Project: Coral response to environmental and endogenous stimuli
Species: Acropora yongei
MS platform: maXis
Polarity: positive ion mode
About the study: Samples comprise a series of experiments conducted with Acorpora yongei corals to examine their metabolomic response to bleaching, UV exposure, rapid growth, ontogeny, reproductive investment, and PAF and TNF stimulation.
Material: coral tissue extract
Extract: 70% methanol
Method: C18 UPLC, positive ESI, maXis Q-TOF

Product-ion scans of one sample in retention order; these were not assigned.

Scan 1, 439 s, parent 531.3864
m/z 115.049 = 95; 134.015 = 74; 234.956 = 69; 258.883 = 100; 262.917 = 89; 350.701 = 68; 353.206 = 89; 397.922 = 68; 400.765 = 71; 400.829 = 68; 411.199 = 71; 440.139 = 72; 470.805 = 68; 513.096 = 69

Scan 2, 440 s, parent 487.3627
m/z 264.960 = 9; 294.877 = 7; 302.894 = 7; 327.156 = 7; 338.389 = 8; 360.870 = 8; 367.197 = 45; 368.198 = 20; 370.878 = 11; 385.227 = 7; 404.796 = 7; 419.865 = 8; 450.892 = 7; 487.362 = 100

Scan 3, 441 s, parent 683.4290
m/z 131.001 = 8; 153.090 = 7; 158.967 = 7; 221.121 = 8; 237.133 = 7; 277.185 = 7; 326.235 = 6; 329.207 = 10; 333.145 = 9; 333.246 = 7; 353.208 = 100; 354.211 = 27; 355.219 = 12; 548.801 = 7

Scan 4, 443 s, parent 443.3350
m/z 148.979 = 11; 172.926 = 12; 176.068 = 12; 195.066 = 10; 243.094 = 10; 271.200 = 11; 280.935 = 10; 283.117 = 12; 283.841 = 13; 332.270 = 11; 341.184 = 10; 352.802 = 14; 355.882 = 14; 443.333 = 100

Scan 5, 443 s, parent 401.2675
m/z 137.132 = 11; 168.072 = 10; 195.111 = 10; 217.106 = 10; 230.926 = 11; 231.135 = 11; 253.078 = 9; 291.120 = 10; 317.205 = 11; 318.851 = 10; 339.862 = 14; 339.892 = 9; 340.879 = 14; 399.309 = 100

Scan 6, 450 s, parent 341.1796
m/z 105.002 = 17; 111.982 = 23; 165.024 = 45; 175.044 = 25; 183.127 = 18; 191.078 = 21; 205.051 = 44; 210.059 = 26; 223.066 = 26; 231.076 = 20; 263.095 = 20; 265.858 = 19; 272.105 = 25; 341.181 = 100

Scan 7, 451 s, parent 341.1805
m/z 110.974 = 23; 111.984 = 22; 119.017 = 14; 121.104 = 13; 153.021 = 15; 179.080 = 12; 191.035 = 16; 203.074 = 19; 205.055 = 23; 206.057 = 20; 223.062 = 14; 229.074 = 13; 241.071 = 13; 341.179 = 100

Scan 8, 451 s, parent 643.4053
m/z 177.046 = 8; 237.918 = 8; 288.928 = 7; 325.197 = 8; 341.179 = 100; 341.684 = 7; 342.182 = 16; 343.400 = 7; 344.215 = 7; 359.193 = 12; 360.178 = 8; 360.212 = 7; 482.444 = 7; 568.125 = 7

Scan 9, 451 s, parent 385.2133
m/z 132.005 = 19; 175.147 = 16; 183.073 = 17; 205.057 = 16; 206.103 = 22; 229.075 = 17; 249.101 = 18; 259.080 = 17; 282.876 = 18; 339.128 = 18; 341.177 = 100; 359.189 = 37; 360.182 = 17; 383.224 = 19

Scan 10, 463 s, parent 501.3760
m/z 193.123 = 9; 244.882 = 10; 300.136 = 11; 308.870 = 11; 322.862 = 17; 331.110 = 13; 358.918 = 9; 370.880 = 11; 410.865 = 10; 415.290 = 13; 427.155 = 11; 452.796 = 9; 459.337 = 11; 501.377 = 100

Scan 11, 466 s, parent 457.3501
m/z 129.053 = 7; 158.972 = 7; 202.941 = 7; 251.987 = 6; 267.165 = 10; 295.198 = 8; 303.178 = 9; 313.201 = 11; 317.850 = 11; 331.218 = 11; 348.955 = 10; 378.850 = 13; 389.165 = 6; 457.351 = 100

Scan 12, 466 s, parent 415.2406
m/z 171.003 = 15; 214.994 = 15; 242.921 = 19; 263.811 = 18; 289.089 = 22; 295.197 = 33; 297.051 = 18; 300.881 = 16; 315.240 = 18; 331.214 = 41; 353.266 = 20; 355.161 = 15; 372.262 = 15; 413.320 = 100

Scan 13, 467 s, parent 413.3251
m/z 151.112 = 15; 162.934 = 18; 172.001 = 16; 184.082 = 18; 217.098 = 22; 229.078 = 18; 301.154 = 16; 313.200 = 18; 314.227 = 15; 352.111 = 15; 365.033 = 16; 368.192 = 18; 376.912 = 20; 413.325 = 100

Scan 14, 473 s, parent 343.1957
m/z 98.981 = 14; 119.015 = 20; 141.028 = 16; 141.066 = 14; 147.115 = 14; 151.041 = 13; 181.051 = 13; 183.068 = 13; 218.075 = 14; 223.094 = 16; 237.103 = 13; 251.084 = 13; 340.390 = 16; 343.193 = 100

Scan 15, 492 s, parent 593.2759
m/z 181.177 = 10; 207.104 = 11; 301.202 = 9; 304.256 = 8; 337.094 = 12; 368.857 = 10; 371.407 = 11; 398.871 = 10; 426.850 = 10; 447.223 = 12; 473.330 = 10; 533.254 = 35; 590.245 = 10; 593.278 = 100

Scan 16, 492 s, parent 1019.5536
m/z 131.083 = 15; 226.951 = 13; 311.007 = 14; 383.072 = 14; 383.256 = 100; 384.268 = 31; 540.885 = 11; 582.373 = 12; 659.290 = 11; 660.299 = 13; 764.441 = 12; 776.772 = 12; 792.851 = 12; 889.986 = 14

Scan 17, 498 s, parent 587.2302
m/z 123.085 = 5; 249.142 = 6; 321.216 = 5; 434.218 = 5; 482.183 = 5; 482.224 = 6; 499.185 = 6; 509.188 = 5; 527.203 = 11; 528.207 = 5; 541.221 = 5; 543.234 = 11; 544.246 = 7; 587.228 = 100

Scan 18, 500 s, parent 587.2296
m/z 123.044 = 4; 128.956 = 4; 134.999 = 4; 263.136 = 5; 289.110 = 5; 455.213 = 4; 462.820 = 4; 483.210 = 7; 511.219 = 4; 527.201 = 12; 540.242 = 4; 543.242 = 6; 544.240 = 10; 587.230 = 100

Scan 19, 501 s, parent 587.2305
m/z 184.068 = 8; 217.162 = 8; 382.220 = 12; 383.863 = 10; 404.932 = 11; 405.294 = 8; 513.236 = 8; 527.218 = 17; 529.014 = 8; 543.251 = 21; 544.248 = 13; 545.226 = 8; 584.900 = 10; 587.229 = 100

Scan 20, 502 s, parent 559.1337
m/z 135.006 = 16; 139.113 = 17; 158.972 = 19; 163.081 = 16; 220.935 = 15; 226.957 = 15; 288.914 = 15; 312.909 = 15; 337.076 = 19; 382.827 = 15; 454.814 = 15; 505.327 = 16; 513.939 = 15; 559.135 = 100

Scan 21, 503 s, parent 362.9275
m/z 156.931 = 29; 158.963 = 75; 179.110 = 52; 179.146 = 85; 226.950 = 100; 295.941 = 35; 300.884 = 40; 307.228 = 41; 313.085 = 32; 325.161 = 39; 359.042 = 41; 361.172 = 36; 361.239 = 30; 361.308 = 40

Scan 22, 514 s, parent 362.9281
m/z 122.979 = 70; 135.054 = 70; 149.023 = 62; 158.965 = 100; 159.970 = 73; 193.087 = 56; 203.060 = 55; 226.942 = 58; 230.065 = 57; 300.881 = 73; 309.213 = 57; 309.889 = 60; 323.212 = 67; 361.252 = 62

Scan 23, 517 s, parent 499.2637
m/z 103.038 = 19; 158.964 = 44; 191.037 = 20; 226.950 = 100; 261.061 = 21; 288.146 = 21; 315.167 = 19; 318.897 = 20; 341.176 = 76; 348.139 = 22; 359.268 = 28; 361.169 = 22; 362.668 = 20; 499.267 = 27

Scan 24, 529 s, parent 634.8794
m/z 158.020 = 19; 158.961 = 24; 200.950 = 19; 218.940 = 19; 226.953 = 100; 227.962 = 13; 279.132 = 18; 279.193 = 15; 294.939 = 13; 349.268 = 15; 381.302 = 18; 448.837 = 14; 455.341 = 18; 631.666 = 15

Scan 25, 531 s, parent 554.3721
m/z 113.130 = 45; 125.132 = 42; 133.091 = 31; 221.139 = 28; 226.951 = 36; 237.112 = 31; 264.924 = 30; 268.940 = 29; 332.945 = 29; 347.210 = 34; 449.773 = 31; 470.770 = 31; 552.636 = 32; 554.369 = 100

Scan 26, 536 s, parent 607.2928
m/z 157.003 = 9; 158.968 = 9; 175.139 = 10; 200.951 = 37; 243.945 = 10; 252.129 = 10; 270.982 = 10; 357.257 = 10; 420.860 = 9; 512.839 = 9; 547.270 = 13; 548.278 = 17; 605.381 = 11; 607.293 = 100

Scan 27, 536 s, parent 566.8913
m/z 90.977 = 15; 158.968 = 29; 179.099 = 14; 200.955 = 14; 226.953 = 100; 227.955 = 21; 237.106 = 15; 268.960 = 14; 314.915 = 12; 322.872 = 17; 323.230 = 13; 362.937 = 12; 373.116 = 13; 391.851 = 13

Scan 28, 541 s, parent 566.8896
m/z 158.964 = 57; 159.153 = 12; 209.076 = 12; 226.955 = 100; 227.955 = 11; 240.899 = 11; 278.904 = 11; 298.879 = 12; 327.163 = 15; 362.929 = 13; 387.847 = 16; 438.812 = 12; 482.838 = 16; 504.437 = 14

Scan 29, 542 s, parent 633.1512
m/z 109.073 = 14; 158.965 = 31; 184.071 = 13; 198.980 = 19; 218.913 = 14; 226.954 = 100; 227.959 = 14; 277.138 = 13; 362.912 = 21; 378.900 = 16; 417.311 = 19; 600.815 = 16; 631.325 = 18; 633.148 = 60

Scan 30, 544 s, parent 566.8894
m/z 90.974 = 11; 158.964 = 42; 212.106 = 13; 224.928 = 9; 226.952 = 100; 229.953 = 10; 283.127 = 9; 320.855 = 9; 322.869 = 9; 326.174 = 11; 365.139 = 11; 368.876 = 10; 400.255 = 13; 414.855 = 10

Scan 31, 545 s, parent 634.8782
m/z 158.963 = 36; 226.951 = 100; 227.959 = 16; 228.958 = 9; 252.885 = 10; 276.930 = 13; 294.941 = 32; 295.941 = 12; 362.921 = 18; 363.305 = 11; 449.216 = 9; 482.755 = 16; 582.868 = 10; 633.157 = 20

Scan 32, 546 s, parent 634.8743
m/z 117.093 = 11; 136.083 = 12; 158.962 = 20; 175.037 = 13; 226.953 = 100; 227.944 = 11; 237.106 = 10; 260.159 = 11; 294.936 = 11; 362.947 = 17; 541.395 = 10; 573.413 = 11; 632.472 = 12; 633.141 = 12

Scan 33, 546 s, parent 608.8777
m/z 139.017 = 12; 174.017 = 16; 175.954 = 11; 200.952 = 100; 207.136 = 16; 250.155 = 11; 272.907 = 11; 321.176 = 11; 329.241 = 11; 336.926 = 11; 351.350 = 12; 440.866 = 13; 536.875 = 12; 547.273 = 13

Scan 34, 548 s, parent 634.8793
m/z 158.967 = 28; 216.933 = 13; 226.952 = 100; 227.950 = 8; 230.932 = 10; 254.171 = 13; 323.184 = 9; 362.929 = 19; 421.236 = 11; 434.927 = 9; 439.346 = 9; 479.834 = 9; 505.291 = 9; 514.896 = 9

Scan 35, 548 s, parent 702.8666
m/z 158.967 = 13; 200.946 = 19; 205.153 = 13; 219.989 = 14; 226.954 = 100; 227.955 = 15; 296.876 = 19; 311.938 = 13; 362.929 = 24; 422.945 = 13; 436.169 = 13; 452.910 = 13; 501.184 = 13; 522.807 = 12

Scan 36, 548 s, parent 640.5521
m/z 144.103 = 13; 174.955 = 15; 226.954 = 17; 244.988 = 15; 265.962 = 16; 297.209 = 13; 308.153 = 13; 352.242 = 13; 353.928 = 16; 424.896 = 17; 480.811 = 17; 573.903 = 20; 625.539 = 13; 640.551 = 100

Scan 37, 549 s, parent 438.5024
m/z 107.968 = 11; 154.050 = 9; 161.019 = 11; 173.099 = 10; 197.081 = 9; 212.236 = 9; 222.906 = 8; 242.285 = 13; 270.309 = 12; 271.318 = 8; 395.270 = 11; 434.197 = 9; 436.198 = 9; 438.503 = 100

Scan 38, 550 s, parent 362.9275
m/z 90.980 = 30; 158.964 = 100; 164.934 = 24; 226.950 = 77; 270.283 = 18; 300.878 = 19; 302.215 = 18; 303.195 = 18; 317.187 = 24; 358.673 = 70; 360.250 = 18; 360.318 = 26; 361.238 = 20; 361.342 = 24

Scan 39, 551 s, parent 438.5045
m/z 165.084 = 4; 168.059 = 3; 186.901 = 4; 226.951 = 3; 240.924 = 5; 242.286 = 7; 246.932 = 4; 266.066 = 4; 270.306 = 4; 302.211 = 5; 330.878 = 3; 351.125 = 3; 378.323 = 4; 438.505 = 100

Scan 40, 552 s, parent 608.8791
m/z 135.002 = 28; 197.976 = 13; 200.950 = 100; 226.957 = 16; 270.984 = 13; 310.930 = 13; 336.924 = 11; 340.027 = 14; 349.204 = 12; 360.216 = 17; 362.927 = 12; 428.879 = 12; 456.245 = 17; 568.808 = 14

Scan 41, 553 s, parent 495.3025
m/z 135.052 = 6; 158.965 = 17; 226.951 = 7; 272.917 = 5; 288.923 = 4; 290.916 = 4; 292.925 = 4; 323.101 = 6; 342.844 = 4; 357.152 = 7; 381.291 = 4; 382.889 = 5; 491.716 = 4; 495.301 = 100

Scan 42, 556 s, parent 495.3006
m/z 158.966 = 24; 220.944 = 10; 226.949 = 33; 227.959 = 9; 259.097 = 10; 274.148 = 12; 283.114 = 10; 301.212 = 9; 309.909 = 10; 332.876 = 10; 357.136 = 11; 361.331 = 9; 493.545 = 21; 495.300 = 100

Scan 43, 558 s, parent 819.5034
m/z 226.948 = 5; 265.966 = 5; 302.859 = 6; 362.934 = 6; 434.911 = 5; 476.892 = 8; 517.279 = 9; 616.310 = 6; 616.799 = 8; 683.180 = 5; 746.674 = 6; 815.471 = 5; 816.578 = 6; 819.497 = 100

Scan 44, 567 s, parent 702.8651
m/z 132.972 = 15; 158.963 = 34; 226.952 = 100; 227.960 = 12; 228.955 = 16; 276.930 = 12; 295.941 = 11; 362.929 = 62; 428.287 = 11; 431.927 = 12; 438.483 = 11; 492.401 = 11; 494.107 = 14; 696.886 = 12

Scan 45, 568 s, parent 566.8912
m/z 158.966 = 52; 176.988 = 8; 226.951 = 100; 227.963 = 7; 235.136 = 11; 298.910 = 8; 300.360 = 8; 310.927 = 9; 362.922 = 9; 378.916 = 8; 386.813 = 8; 390.875 = 7; 433.273 = 9; 565.337 = 8

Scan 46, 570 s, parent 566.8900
m/z 158.964 = 35; 211.093 = 9; 226.952 = 100; 228.949 = 14; 274.963 = 8; 294.939 = 7; 295.120 = 9; 300.892 = 11; 314.855 = 8; 334.032 = 8; 371.169 = 8; 384.808 = 7; 505.864 = 8; 532.352 = 8

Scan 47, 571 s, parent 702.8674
m/z 226.951 = 100; 227.956 = 10; 294.938 = 28; 308.887 = 9; 360.877 = 11; 362.929 = 48; 395.911 = 11; 430.905 = 17; 437.899 = 10; 492.847 = 10; 527.363 = 10; 572.259 = 10; 625.394 = 9; 700.437 = 12

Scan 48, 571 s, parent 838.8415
m/z 158.977 = 24; 174.132 = 23; 226.949 = 100; 294.941 = 61; 303.077 = 19; 362.926 = 68; 430.912 = 80; 431.919 = 32; 432.919 = 23; 453.118 = 18; 488.896 = 17; 498.901 = 22; 634.877 = 18; 788.587 = 19

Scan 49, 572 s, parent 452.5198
m/z 158.962 = 17; 186.221 = 17; 200.964 = 14; 220.944 = 15; 226.250 = 18; 228.271 = 14; 240.066 = 22; 242.295 = 24; 258.111 = 15; 331.222 = 19; 340.269 = 15; 391.213 = 13; 413.268 = 25; 452.523 = 100

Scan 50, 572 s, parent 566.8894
m/z 90.974 = 10; 158.963 = 52; 177.099 = 9; 200.947 = 7; 226.952 = 100; 227.957 = 8; 282.301 = 7; 293.001 = 7; 301.897 = 8; 333.174 = 10; 362.956 = 8; 413.317 = 8; 420.844 = 7; 515.828 = 7

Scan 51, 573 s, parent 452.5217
m/z 128.959 = 9; 171.063 = 8; 172.121 = 7; 182.891 = 9; 228.262 = 11; 251.132 = 13; 300.885 = 6; 307.183 = 8; 322.862 = 9; 348.836 = 5; 385.175 = 9; 413.256 = 12; 427.163 = 5; 452.519 = 100

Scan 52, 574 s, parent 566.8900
m/z 107.962 = 10; 158.966 = 71; 226.951 = 100; 227.960 = 17; 230.920 = 9; 294.939 = 7; 330.882 = 10; 386.809 = 8; 390.847 = 9; 409.256 = 8; 564.369 = 9; 564.611 = 12; 565.131 = 7; 565.358 = 9

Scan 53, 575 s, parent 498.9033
m/z 158.965 = 90; 159.000 = 17; 194.083 = 10; 226.953 = 100; 252.132 = 11; 294.932 = 13; 322.869 = 11; 345.229 = 12; 360.843 = 11; 362.850 = 13; 388.298 = 20; 443.284 = 11; 496.565 = 11; 497.332 = 12

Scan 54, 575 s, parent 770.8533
m/z 158.965 = 12; 184.073 = 31; 226.953 = 100; 294.941 = 12; 296.945 = 14; 336.923 = 14; 362.927 = 70; 378.919 = 14; 414.268 = 15; 430.913 = 23; 437.187 = 11; 498.897 = 13; 620.853 = 14; 643.495 = 12

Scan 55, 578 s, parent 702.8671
m/z 158.962 = 10; 182.022 = 9; 197.081 = 10; 226.951 = 100; 227.958 = 9; 244.950 = 9; 294.939 = 9; 362.927 = 34; 363.176 = 10; 448.048 = 9; 450.862 = 10; 509.954 = 11; 601.527 = 10; 676.842 = 9

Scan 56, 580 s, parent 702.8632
m/z 133.027 = 8; 158.965 = 11; 226.952 = 100; 227.955 = 14; 294.941 = 19; 357.148 = 8; 362.932 = 25; 410.904 = 8; 430.913 = 23; 441.133 = 9; 452.262 = 8; 570.892 = 9; 598.792 = 10; 640.857 = 8

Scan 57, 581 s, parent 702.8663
m/z 129.984 = 8; 140.919 = 11; 158.965 = 8; 200.949 = 10; 226.952 = 100; 227.955 = 15; 346.327 = 8; 362.928 = 34; 363.931 = 13; 422.900 = 8; 430.895 = 9; 430.926 = 19; 431.937 = 8; 698.989 = 8

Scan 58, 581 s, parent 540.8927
m/z 153.159 = 13; 158.958 = 15; 184.893 = 14; 197.976 = 14; 200.953 = 100; 201.954 = 26; 226.952 = 13; 231.080 = 14; 257.079 = 17; 268.956 = 13; 333.860 = 12; 352.869 = 18; 488.856 = 13; 539.313 = 14

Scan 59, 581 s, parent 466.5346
m/z 123.116 = 8; 129.984 = 6; 158.962 = 8; 159.967 = 7; 197.983 = 7; 225.917 = 8; 226.954 = 13; 237.109 = 6; 242.291 = 9; 397.211 = 5; 402.280 = 6; 450.478 = 6; 464.521 = 5; 466.533 = 100

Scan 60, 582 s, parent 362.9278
m/z 90.979 = 24; 123.119 = 26; 149.135 = 27; 158.966 = 100; 159.970 = 22; 160.966 = 20; 209.048 = 28; 215.045 = 26; 216.169 = 22; 226.958 = 29; 231.053 = 19; 232.058 = 18; 271.151 = 28; 345.240 = 23
